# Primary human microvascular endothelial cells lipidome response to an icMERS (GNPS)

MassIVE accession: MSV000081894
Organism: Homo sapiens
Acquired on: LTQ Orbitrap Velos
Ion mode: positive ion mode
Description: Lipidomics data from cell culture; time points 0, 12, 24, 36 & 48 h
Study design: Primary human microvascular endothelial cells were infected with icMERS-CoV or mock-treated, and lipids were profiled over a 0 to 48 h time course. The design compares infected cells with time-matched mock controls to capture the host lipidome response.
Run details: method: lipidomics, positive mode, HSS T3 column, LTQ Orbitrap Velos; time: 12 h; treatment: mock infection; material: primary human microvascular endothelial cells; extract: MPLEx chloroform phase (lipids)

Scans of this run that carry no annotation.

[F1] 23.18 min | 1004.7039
| m/z | rel. int. |
|---|---|
| 309.2921 | 48 |
| 335.2903 | 3 |
| 353.2368 | 7 |
| 397.3311 | 2 |
| 441.3925 | 6 |
| 485.4374 | 2 |
| 679.4847 | 4 |
| 943.7009 | 3 |
| 944.7080 | 6 |
| 987.7307 | 100 |

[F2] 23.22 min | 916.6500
| m/z | rel. int. |
|---|---|
| 227.1345 | 3 |
| 309.2520 | 52 |
| 353.2626 | 7 |
| 441.3358 | 6 |
| 591.4095 | 3 |
| 637.3162 | 14 |
| 855.8008 | 3 |
| 856.6725 | 9 |
| 899.0972 | 15 |
| 899.7098 | 100 |

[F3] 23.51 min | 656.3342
| m/z | rel. int. |
|---|---|
| 133.0849 | 30 |
| 199.1703 | 17 |
| 227.1999 | 29 |
| 261.9170 | 15 |
| 292.2015 | 18 |
| 356.7319 | 15 |
| 376.2580 | 92 |
| 377.2617 | 100 |
| 527.3725 | 21 |
| 611.4223 | 64 |

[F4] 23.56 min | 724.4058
| m/z | rel. int. |
|---|---|
| 309.3849 | 28 |
| 310.3237 | 28 |
| 364.1779 | 15 |
| 637.4419 | 18 |
| 661.4756 | 17 |
| 679.4251 | 15 |
| 689.5748 | 31 |
| 706.4078 | 39 |
| 707.5644 | 100 |
| 715.5706 | 22 |

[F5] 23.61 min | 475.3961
| m/z | rel. int. |
|---|---|
| 209.1598 | 5 |
| 321.3407 | 25 |
| 363.3166 | 100 |
| 364.3184 | 13 |
| 403.4174 | 10 |
| 419.2149 | 95 |
| 420.1448 | 2 |
| 457.4459 | 5 |
| 460.4164 | 22 |
| 461.4461 | 7 |

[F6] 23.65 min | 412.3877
| m/z | rel. int. |
|---|---|
| 141.0560 | 35 |
| 159.0518 | 20 |
| 227.0290 | 22 |
| 239.0979 | 33 |
| 283.1292 | 30 |
| 356.3846 | 29 |
| 367.4367 | 21 |
| 376.3679 | 79 |
| 394.3633 | 100 |
| 395.3869 | 88 |

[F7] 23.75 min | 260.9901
| m/z | rel. int. |
|---|---|
| 135.1250 | 37 |
| 149.1486 | 32 |
| 151.1732 | 9 |
| 173.0385 | 8 |
| 187.1312 | 9 |
| 203.1306 | 14 |
| 205.1921 | 56 |
| 215.2293 | 14 |
| 217.1027 | 9 |
| 243.1921 | 100 |

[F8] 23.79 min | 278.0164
| m/z | rel. int. |
|---|---|
| 123.1558 | 14 |
| 151.1819 | 17 |
| 152.1928 | 18 |
| 175.2115 | 15 |
| 194.1561 | 18 |
| 207.2444 | 17 |
| 222.1558 | 15 |
| 250.2044 | 16 |
| 260.3257 | 55 |
| 261.1094 | 100 |

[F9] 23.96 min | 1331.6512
| m/z | rel. int. |
|---|---|
| 698.3210 | 45 |
| 747.6818 | 38 |
| 907.7759 | 53 |
| 1006.5269 | 40 |
| 1013.1382 | 67 |
| 1014.8845 | 95 |
| 1022.6495 | 39 |
| 1048.7275 | 45 |
| 1314.8149 | 100 |
| 1316.0308 | 53 |

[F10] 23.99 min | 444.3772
| m/z | rel. int. |
|---|---|
| 257.2840 | 10 |
| 318.2023 | 50 |
| 381.3477 | 29 |
| 388.2796 | 29 |
| 389.2294 | 29 |
| 399.2690 | 23 |
| 409.2832 | 26 |
| 426.3741 | 77 |
| 427.3299 | 100 |
| 435.8056 | 39 |

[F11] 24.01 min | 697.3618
| m/z | rel. int. |
|---|---|
| 133.0852 | 12 |
| 177.1116 | 3 |
| 309.2772 | 100 |
| 310.2807 | 71 |

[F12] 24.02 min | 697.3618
| m/z | rel. int. |
|---|---|
| 283.2514 | 3 |
| 309.2922 | 30 |
| 310.2744 | 19 |
| 323.2852 | 4 |
| 637.4615 | 5 |
| 679.4926 | 47 |
| 680.5189 | 100 |

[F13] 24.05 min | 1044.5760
| m/z | rel. int. |
|---|---|
| 227.2556 | 15 |
| 283.3124 | 8 |
| 309.3072 | 15 |
| 408.4561 | 5 |
| 873.4934 | 7 |
| 877.6274 | 10 |
| 891.7617 | 5 |
| 1009.5653 | 19 |
| 1027.0935 | 23 |
| 1027.7153 | 100 |

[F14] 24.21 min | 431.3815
| m/z | rel. int. |
|---|---|
| 163.1839 | 13 |
| 173.1650 | 29 |
| 191.2138 | 8 |
| 209.1638 | 13 |
| 226.1933 | 8 |
| 228.2181 | 19 |
| 244.1230 | 100 |
| 375.2763 | 20 |
| 386.3454 | 7 |
| 413.3682 | 26 |

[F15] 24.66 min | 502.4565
| m/z | rel. int. |
|---|---|
| 140.1143 | 7 |
| 251.2168 | 3 |
| 363.3382 | 43 |
| 390.3660 | 100 |
| 391.1100 | 3 |
| 484.4249 | 3 |
| 485.4077 | 3 |

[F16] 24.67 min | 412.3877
| m/z | rel. int. |
|---|---|
| 349.3492 | 8 |
| 352.4182 | 9 |
| 354.4116 | 12 |
| 355.3661 | 8 |
| 356.2895 | 21 |
| 367.3907 | 10 |
| 376.4142 | 10 |
| 377.3897 | 10 |
| 394.2965 | 100 |
| 395.3665 | 80 |

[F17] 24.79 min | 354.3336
| m/z | rel. int. |
|---|---|
| 254.3148 | 3 |
| 267.1723 | 3 |
| 268.2831 | 3 |
| 299.2212 | 8 |
| 302.3745 | 6 |
| 319.3717 | 4 |
| 320.3341 | 38 |
| 327.4029 | 8 |
| 337.4085 | 62 |
| 338.3625 | 100 |

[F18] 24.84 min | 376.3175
| m/z | rel. int. |
|---|---|
| 83.0883 | 12 |
| 99.1386 | 8 |
| 113.0848 | 34 |
| 123.1528 | 7 |
| 131.0367 | 100 |
| 293.2307 | 7 |
| 302.2915 | 7 |
| 341.2421 | 8 |
| 358.2492 | 53 |
| 359.2241 | 26 |

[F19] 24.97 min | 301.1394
| m/z | rel. int. |
|---|---|
| 135.1609 | 19 |
| 149.1447 | 22 |
| 175.0834 | 23 |
| 203.1853 | 23 |
| 217.2199 | 45 |
| 231.2856 | 22 |
| 245.2966 | 55 |
| 271.2979 | 35 |
| 283.2091 | 100 |
| 284.1596 | 24 |

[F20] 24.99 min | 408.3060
| m/z | rel. int. |
|---|---|
| 220.1971 | 10 |
| 221.1415 | 55 |
| 249.1676 | 16 |
| 250.1637 | 61 |
| 266.1514 | 40 |
| 362.3075 | 39 |
| 363.2854 | 24 |
| 390.3871 | 54 |
| 391.3664 | 100 |
| 406.3461 | 20 |

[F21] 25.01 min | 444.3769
| m/z | rel. int. |
|---|---|
| 188.2412 | 10 |
| 318.2502 | 14 |
| 381.2803 | 23 |
| 388.3835 | 35 |
| 389.2385 | 17 |
| 398.3375 | 14 |
| 399.4112 | 22 |
| 409.3710 | 16 |
| 426.3260 | 100 |
| 427.2409 | 76 |

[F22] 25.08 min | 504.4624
| m/z | rel. int. |
|---|---|
| 363.3315 | 12 |
| 364.3459 | 34 |
| 365.3087 | 20 |
| 390.3583 | 32 |
| 391.3557 | 100 |
| 392.3285 | 54 |
| 443.2546 | 7 |
| 459.2336 | 33 |
| 461.1948 | 7 |
| 486.3570 | 7 |

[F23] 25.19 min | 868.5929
| m/z | rel. int. |
|---|---|
| 227.1581 | 100 |
| 228.1424 | 3 |
| 309.3429 | 4 |
| 531.3227 | 4 |
| 563.4365 | 3 |
| 681.5733 | 3 |
| 683.7657 | 9 |
| 833.7291 | 5 |
| 850.7446 | 12 |
| 851.6449 | 46 |

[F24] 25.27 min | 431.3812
| m/z | rel. int. |
|---|---|
| 149.1696 | 9 |
| 173.1076 | 35 |
| 191.1597 | 11 |
| 209.1274 | 13 |
| 226.1668 | 8 |
| 228.2696 | 19 |
| 244.1326 | 100 |
| 375.2679 | 7 |
| 413.3593 | 27 |
| 414.3340 | 6 |

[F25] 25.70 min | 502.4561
| m/z | rel. int. |
|---|---|
| 140.1113 | 8 |
| 251.2135 | 3 |
| 363.3430 | 46 |
| 390.3662 | 100 |
| 391.4099 | 2 |
| 485.3701 | 3 |

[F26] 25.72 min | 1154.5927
| m/z | rel. int. |
|---|---|
| 309.2655 | 100 |
| 331.1990 | 13 |
| 376.2489 | 6 |
| 895.0129 | 9 |
| 977.6090 | 7 |
| 982.0223 | 8 |
| 988.0992 | 7 |
| 1091.3656 | 6 |
| 1136.7228 | 8 |
| 1137.8055 | 81 |

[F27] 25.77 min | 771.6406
| m/z | rel. int. |
|---|---|
| 433.4023 | 14 |
| 459.3254 | 18 |
| 684.5696 | 12 |
| 708.6570 | 16 |
| 711.6610 | 11 |
| 713.4675 | 16 |
| 736.4868 | 100 |
| 753.6877 | 49 |
| 754.6098 | 94 |
| 763.0701 | 14 |

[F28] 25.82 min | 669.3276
| m/z | rel. int. |
|---|---|
| 181.0253 | 10 |
| 245.0930 | 3 |
| 283.1081 | 3 |
| 301.1549 | 8 |
| 313.1186 | 7 |
| 369.1810 | 70 |
| 501.1418 | 4 |
| 557.2042 | 35 |
| 613.2660 | 100 |
| 669.3284 | 42 |

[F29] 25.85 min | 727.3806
| m/z | rel. int. |
|---|---|
| 133.0853 | 22 |
| 134.0891 | 5 |
| 177.1097 | 5 |
| 184.0731 | 9 |
| 309.2725 | 5 |
| 369.1809 | 23 |
| 544.4046 | 9 |
| 557.2053 | 12 |
| 613.2658 | 91 |
| 669.3279 | 100 |

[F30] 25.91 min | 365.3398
| m/z | rel. int. |
|---|---|
| 123.1283 | 17 |
| 137.1599 | 7 |
| 151.1908 | 10 |
| 165.1618 | 8 |
| 191.1553 | 5 |
| 205.2615 | 7 |
| 307.3303 | 21 |
| 309.2607 | 8 |
| 329.3578 | 15 |
| 347.3467 | 100 |
